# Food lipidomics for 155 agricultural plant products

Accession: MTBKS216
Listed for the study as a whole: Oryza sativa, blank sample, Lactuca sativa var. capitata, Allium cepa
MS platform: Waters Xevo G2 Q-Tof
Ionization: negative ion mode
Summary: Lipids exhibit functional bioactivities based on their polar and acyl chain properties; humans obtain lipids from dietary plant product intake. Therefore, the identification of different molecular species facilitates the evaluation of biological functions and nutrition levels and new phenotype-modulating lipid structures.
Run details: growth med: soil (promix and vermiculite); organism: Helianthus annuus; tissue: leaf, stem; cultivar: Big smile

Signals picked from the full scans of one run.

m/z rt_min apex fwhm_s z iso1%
914.682 6.25 1.3e3 12 - -
671.469 6.25 1.1e3 7 - -
886.683 6.26 1.1e3 7 - -
885.679 6.28 2.0e3 5 - -
840.650 6.29 1.7e3 3 1 58
869.563 6.29 1.3e3 6 - -
870.562 6.29 1.3e3 4 - -
451.450 6.31 4.1e3 5 1 37
531.477 6.32 9.0e3 5 1 37
176.842 6.34 1.0e3 12 - -
885.670 6.34 9.9e2 3 - -
158.975 6.37 8.4e2 8 - -
671.464 6.37 1.3e3 22 - -
871.626 6.37 8.1e2 4 - -
591.535 6.39 8.2e2 5 - -
1005.759 6.40 8.4e3 5 1 70
1103.729 6.41 9.6e2 6 1 59
738.661 6.43 1.3e3 5 - -
109.041 6.47 7.8e2 11 - -
100.933 6.47 1.2e3 23 - -
1031.776 6.50 1.4e3 4 - -
669.450 6.51 9.8e2 6 - -
671.470 6.52 1.3e3 5 - -
608.489 6.56 3.0e3 6 1 46
705.476 6.56 1.4e3 5 1 51
545.493 6.57 6.2e4 5 1 38
1091.990 6.57 1.3e3 6 - -
158.975 6.61 1.1e3 10 - -
887.697 6.62 1.5e3 4 1 58
693.448 6.64 1.2e3 5 - -
695.464 6.67 1.4e3 33 - -
109.041 6.67 9.2e2 2 - -
695.469 6.68 1.5e3 2 - -
1443.929 6.69 1.5e3 10 - -
870.625 6.71 8.3e2 15 - -
1444.934 6.72 1.2e3 12 - -
696.471 6.73 7.9e2 6 - -
545.493 6.76 1.5e3 4 - -
695.472 6.78 8.5e2 2 - -
158.975 6.78 9.6e2 4 - -
1033.788 6.81 1.9e3 5 1 64
560.509 6.81 1.4e3 5 - -
559.509 6.83 4.2e3 4 - -
671.463 6.84 1.6e3 20 - -
158.977 6.84 9.6e2 6 - -
479.484 6.84 4.2e3 4 - -
480.485 6.86 1.3e3 4 1 29
862.616 6.89 5.5e3 5 1 69
865.620 6.89 8.1e2 2 1 27
545.493 6.89 7.7e2 5 - -
158.974 6.89 9.9e2 8 - -
1445.940 6.92 1.3e3 16 - -
1446.947 6.95 1.2e3 14 - -
100.933 6.96 1.6e3 5 - -
669.449 6.97 7.7e2 10 - -
158.976 7.01 7.9e2 11 - -
793.619 7.04 8.5e2 4 - -
573.524 7.08 1.1e4 5 1 34
794.620 7.11 9.0e2 7 1 81
671.466 7.17 1.8e3 26 - -
158.975 7.17 9.0e2 18 - -
1447.947 7.20 8.4e2 2 - -
672.464 7.20 9.0e2 2 - -
1445.935 7.22 9.6e2 5 - -
176.843 7.24 8.5e2 15 - -
672.460 7.27 8.8e2 3 - -
1447.953 7.28 8.0e2 5 - -
693.454 7.31 1.2e3 7 - -
109.038 7.33 8.2e2 2 - -
507.514 7.37 2.1e3 5 - -
176.841 7.39 8.8e2 2 - -
693.450 7.41 1.2e3 9 - -
672.465 7.52 1.1e3 9 - -
601.550 7.52 1.5e3 2 - -
944.767 7.53 9.2e2 4 - -
943.758 7.54 1.3e3 7 - -
601.559 7.55 1.1e3 5 - -
1089.852 7.56 1.3e3 4 - -
669.443 7.56 9.3e2 2 - -
1090.856 7.57 1.1e3 4 - -
176.842 7.57 1.1e3 13 - -
109.041 7.57 9.0e2 5 1 14
696.467 7.58 7.9e2 21 - -
671.465 7.60 2.4e3 16 - -
695.465 7.61 1.9e3 17 - -
693.450 7.62 1.3e3 9 - -
669.453 7.64 9.7e2 11 - -
691.426 7.66 8.2e2 3 - -
671.464 7.67 1.6e3 14 - -
669.447 7.70 8.0e2 6 - -
561.559 7.77 1.1e3 6 - -
695.465 7.82 1.4e3 10 - -
535.547 7.83 9.8e2 5 - -
748.615 7.85 6.2e3 6 1 53
693.451 7.87 1.1e3 3 - -
750.626 7.87 8.9e2 2 1 25
180.841 7.88 8.9e2 4 - -
695.458 7.88 1.2e3 2 - -
695.460 7.92 1.2e3 4 - -
1117.886 7.95 1.1e3 5 1 100
669.450 7.95 8.1e2 14 - -
971.791 7.97 1.7e3 5 - -
972.798 7.99 1.4e3 4 - -
672.465 8.01 7.7e2 4 - -
180.840 8.04 1.0e3 6 - -
693.448 8.08 1.1e3 12 1 45
672.471 8.09 9.6e2 7 - -
669.449 8.11 1.1e3 4 - -
695.465 8.13 1.5e3 20 - -
178.841 8.14 1.8e3 26 - -
693.445 8.18 1.0e3 4 - -
158.973 8.20 1.1e3 1 - -
671.467 8.22 1.5e3 9 - -
590.596 8.22 1.2e3 6 - -
589.593 8.24 2.4e3 5 - -
158.975 8.26 8.7e2 6 - -
671.463 8.31 1.9e3 6 - -
693.441 8.35 8.2e2 2 - -
100.933 8.44 1.2e3 7 - -
669.447 8.45 8.9e2 15 - -
178.839 8.48 1.2e3 2 - -
176.842 8.49 1.2e3 5 - -
695.464 8.52 1.8e3 4 - -
693.448 8.60 1.3e3 14 - -
603.603 8.63 1.0e3 1 1 31
669.446 8.67 7.8e2 5 1 39
669.453 8.71 8.0e2 4 - -
617.624 8.72 9.2e2 3 1 57
671.467 8.76 1.7e3 2 - -
178.842 8.79 1.9e3 49 - -
109.040 8.80 8.6e2 12 - -
671.464 8.83 1.9e3 18 - -
696.465 8.85 7.7e2 9 - -
669.446 8.89 7.9e2 3 1 44
180.839 8.92 7.8e2 1 - -
696.468 8.92 9.6e2 2 - -
669.453 8.93 8.3e2 2 - -
672.466 8.94 7.7e2 2 - -
176.843 9.01 1.1e3 21 - -
109.040 9.01 8.6e2 4 - -
695.460 9.02 1.3e3 2 - -
695.458 9.06 1.2e3 2 - -
696.461 9.12 9.8e2 2 - -
697.476 9.12 8.2e2 2 - -
109.040 9.14 8.2e2 8 - -
180.838 9.17 1.1e3 4 - -
694.452 9.18 8.6e2 4 - -
695.465 9.22 1.4e3 15 - -
176.842 9.22 1.1e3 6 - -
671.464 9.25 1.8e3 78 - -
693.449 9.35 1.2e3 7 - -
695.464 9.41 1.5e3 14 - -
180.841 9.41 8.3e2 5 - -
693.446 9.45 1.2e3 7 - -
669.448 9.49 9.2e2 5 - -
693.453 9.53 1.0e3 8 - -
176.843 9.53 1.3e3 7 - -
672.472 9.54 1.1e3 6 - -
176.841 9.58 1.3e3 4 - -
693.444 9.61 8.9e2 1 - -
669.450 9.62 8.0e2 8 - -
180.839 9.62 7.9e2 7 - -
695.464 9.63 1.3e3 19 - -
158.978 9.64 7.9e2 3 - -
176.843 9.65 9.9e2 5 - -
109.040 9.66 9.1e2 9 - -
693.455 9.71 1.2e3 6 - -
693.444 9.74 1.0e3 10 - -
109.041 9.75 9.6e2 3 - -
176.845 9.75 9.0e2 2 - -
176.843 9.79 1.3e3 7 - -
178.842 9.83 1.5e3 9 - -
158.977 9.87 8.3e2 7 - -
671.456 9.87 1.3e3 2 - -
695.462 9.91 1.6e3 1 - -
693.456 9.93 7.8e2 2 - -
180.837 9.94 9.4e2 2 - -
695.463 9.98 1.2e3 9 - -
180.844 10.01 7.8e2 1 - -
693.446 10.03 9.9e2 9 - -
180.839 10.07 9.7e2 7 - -
693.454 10.09 8.4e2 4 - -
669.451 10.11 8.7e2 9 1 37
100.934 10.12 1.1e3 3 - -
693.444 10.14 9.2e2 8 - -
696.468 10.18 7.9e2 13 1 54
109.041 10.20 9.1e2 1 - -
671.468 10.21 1.2e3 2 - -
695.463 10.23 1.5e3 48 - -
109.039 10.23 8.1e2 2 - -
669.441 10.24 8.9e2 2 - -
672.459 10.25 1.0e3 2 - -
669.452 10.27 7.9e2 2 - -
693.446 10.29 1.0e3 9 - -
178.844 10.30 1.7e3 2 - -
158.977 10.31 7.7e2 11 - -
671.465 10.39 1.6e3 52 - -
693.448 10.40 1.0e3 3 - -
669.446 10.41 7.8e2 6 - -
693.452 10.45 1.2e3 5 1 41
180.840 10.53 7.7e2 11 - -
158.976 10.54 8.3e2 11 - -
176.844 10.54 1.1e3 27 - -
695.470 10.56 9.3e2 2 - -
693.452 10.56 8.2e2 6 - -
672.472 10.57 8.8e2 2 - -
669.447 10.59 8.8e2 7 - -
100.934 10.62 7.8e2 10 - -
693.448 10.66 1.2e3 9 - -
180.837 10.67 8.5e2 2 - -
693.458 10.71 8.9e2 1 - -
158.974 10.86 8.1e2 9 1 15
180.840 10.91 9.4e2 15 - -
176.840 10.91 8.1e2 3 - -
109.040 10.93 7.8e2 9 - -
176.840 10.94 1.2e3 2 - -
176.844 10.96 1.4e3 12 - -
695.468 11.00 1.3e3 10 - -
693.449 11.04 9.6e2 4 - -
695.461 11.07 1.4e3 1 1 46
180.839 11.08 8.7e2 13 - -
693.454 11.11 1.2e3 6 - -
158.972 11.16 8.6e2 2 - -
697.478 11.19 7.9e2 4 - -
176.842 11.22 1.3e3 17 - -
180.838 11.25 9.1e2 6 - -
671.465 11.29 1.8e3 59 - -
693.452 11.29 1.2e3 11 1 34
109.040 11.30 8.3e2 11 - -
669.459 11.30 1.0e3 1 - -
696.470 11.34 7.7e2 5 - -
100.933 11.38 8.3e2 2 - -
695.465 11.39 1.3e3 37 - -
180.840 11.39 8.2e2 9 - -
695.460 11.41 1.2e3 2 1 41
158.976 11.44 9.0e2 3 - -
669.440 11.44 8.0e2 1 - -
697.475 11.51 1.1e3 2 - -
693.457 11.59 1.1e3 2 - -
109.039 11.60 8.5e2 4 - -
693.449 11.67 1.1e3 22 - -
178.842 11.67 1.7e3 15 - -
697.484 11.72 8.4e2 3 - -
669.442 11.78 9.7e2 2 - -
693.450 11.78 8.9e2 6 - -
176.843 11.80 1.2e3 24 - -
109.040 11.92 8.7e2 10 - -
695.467 11.93 1.4e3 45 - -
100.933 11.96 8.2e2 4 - -
693.452 11.98 1.0e3 9 1 41
158.975 12.00 8.1e2 13 - -
158.971 12.07 9.1e2 2 - -
180.839 12.17 9.3e2 3 - -
109.040 12.17 8.7e2 5 - -
176.843 12.21 1.2e3 13 - -
691.439 12.26 8.1e2 1 - -
669.451 12.27 8.0e2 4 - -
180.839 12.33 9.2e2 10 - -
176.846 12.43 1.0e3 1 - -
693.452 12.47 9.6e2 12 - -
158.976 12.48 9.1e2 2 - -
176.842 12.49 8.7e2 6 - -
100.931 12.55 8.8e2 3 - -
693.449 12.55 8.3e2 2 - -
695.465 12.56 1.7e3 7 - -
669.452 12.56 9.6e2 12 1 44
176.844 12.58 1.1e3 7 - -
693.452 12.59 1.3e3 3 - -
672.472 12.60 8.0e2 7 - -
109.040 12.61 9.3e2 10 - -
697.484 12.66 8.5e2 4 - -
672.467 12.69 8.3e2 3 - -
669.458 12.70 1.0e3 3 - -
695.466 12.72 1.6e3 17 - -
671.467 12.74 1.9e3 23 - -
672.473 12.77 8.4e2 13 - -
693.450 12.83 1.5e3 16 - -
937.532 12.85 2.1e3 2 - -
669.450 12.85 9.6e2 16 1 44
176.843 12.93 1.4e3 29 - -
180.840 12.94 9.9e2 13 - -
671.463 12.97 1.5e3 6 - -
178.842 12.97 2.2e3 35 - -
180.840 12.98 9.9e2 6 - -
671.457 13.01 1.2e3 3 - -
134.866 13.32 8.1e2 3 - -
180.923 13.34 1.1e3 3 - -
132.867 13.50 8.5e2 15 - -
176.842 13.53 8.4e2 3 - -
182.922 13.59 8.5e2 4 - -
178.842 13.62 1.1e3 6 - -
109.040 13.73 9.1e2 2 - -
180.922 13.74 7.8e2 13 1 12
176.844 13.89 1.0e3 5 - -
180.923 13.94 9.1e2 5 - -
178.842 13.97 1.0e3 13 - -
178.840 14.07 9.7e2 2 - -
178.842 14.21 1.1e3 11 - -
176.842 14.21 7.9e2 2 - -
